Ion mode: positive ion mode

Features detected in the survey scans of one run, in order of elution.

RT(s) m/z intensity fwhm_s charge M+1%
114 247.128 1.1e4 3 - -
114 245.058 7.2e3 3 - -
114 467.077 6.6e3 2 - -
115 550.117 1.1e4 2 1 21
115 589.139 2.4e4 2 1 18
115 439.598 5.6e3 2 - -
115 294.536 5.3e3 3 - -
116 573.146 3.0e4 2 1 19
116 306.051 2.5e4 2 - -
116 112.050 2.3e4 2 - -
116 367.147 2.1e4 2 - -
116 462.102 1.9e4 2 - -
116 314.048 8.9e3 2 - -
116 476.038 7.3e3 2 - -
116 287.076 5.8e3 3 - -
116 336.069 3.8e4 2 1 11
116 298.115 1.5e4 2 - -
116 315.053 6.2e3 2 2 25
116 367.151 2.4e4 3 - -
116 618.209 7.4e3 1 - -
116 421.758 7.0e3 2 2 36
116 244.165 5.3e3 3 - -
116 357.248 5.0e3 3 - -
117 472.283 4.9e3 2 2 60
117 593.298 1.1e4 2 1 30
117 401.216 7.0e3 3 1 22
117 364.708 6.0e3 2 2 49
117 593.303 1.0e4 2 1 31
117 386.686 5.4e3 2 - -
118 240.102 4.1e4 2 1 15
118 262.083 1.2e4 2 - -
118 250.093 2.4e4 2 - -
118 136.061 1.0e4 4 - -
118 574.129 1.8e4 2 1 23
118 489.234 9.2e3 3 - -
118 306.542 8.5e3 2 - -
119 305.086 3.8e4 2 1 12
119 310.128 2.0e4 3 - -
119 328.139 7.8e3 3 - -
119 321.058 5.5e3 1 - -
119 408.223 1.2e4 2 2 44
119 430.205 7.8e3 2 2 42
119 255.942 7.4e3 2 - -
119 404.212 7.1e3 2 - -
119 265.080 2.6e4 2 - -
119 350.704 5.3e3 2 2 36
119 479.726 4.9e3 2 - -
120 251.665 5.7e3 2 - -
120 257.975 4.9e3 10 - -
120 546.804 5.1e3 2 - -
121 364.874 2.3e4 2 3 60
121 558.107 6.4e3 3 - -
121 669.523 5.5e3 3 - -
121 88.952 2.7e4 2 - -
121 198.941 1.7e4 1 - -
121 188.920 1.5e4 2 - -
121 273.955 1.3e4 15 - -
121 194.153 1.3e4 9 - -
121 416.214 1.3e4 2 - -
121 88.021 1.1e4 1 - -
121 77.037 8.7e3 2 - -
121 100.111 6.0e3 2 - -
121 185.022 6.5e3 19 - -
121 79.018 4.8e3 24 - -
122 368.143 5.7e3 3 1 26
122 470.706 5.4e3 3 2 48
122 446.198 2.1e4 3 2 47
122 430.229 1.8e4 2 1 21
122 297.800 1.7e4 2 - -
122 427.437 1.4e4 2 - -
122 334.648 1.2e4 2 - -
122 352.196 1.1e4 2 - -
122 438.213 1.0e4 2 - -
122 630.347 9.5e3 2 - -
122 326.144 7.3e3 2 - -
122 201.123 6.2e3 3 - -
122 517.261 6.1e3 2 1 35
122 405.200 5.7e3 1 - -
122 329.673 4.8e3 2 - -
122 407.687 2.8e4 2 - -
122 348.103 1.6e4 2 1 15
122 426.660 8.7e3 2 - -
123 472.240 1.4e4 2 - -
123 247.128 7.6e3 2 - -
124 311.124 1.5e4 3 1 16
124 446.906 8.1e3 2 3 59
124 295.128 1.4e4 2 - -
124 502.250 1.3e4 2 - -
124 377.667 9.8e3 2 - -
124 716.380 5.2e3 2 1 43
124 276.181 4.9e3 2 - -
124 330.931 4.8e3 2 - -
125 395.903 1.0e4 2 3 74
125 298.044 5.7e3 7 - -
125 160.986 1.2e4 25 - -
125 395.907 1.1e4 2 3 65
125 405.158 1.2e4 2 1 24
125 139.018 7.9e3 121 - -
125 361.170 5.6e3 2 - -
126 439.182 5.1e3 3 - -
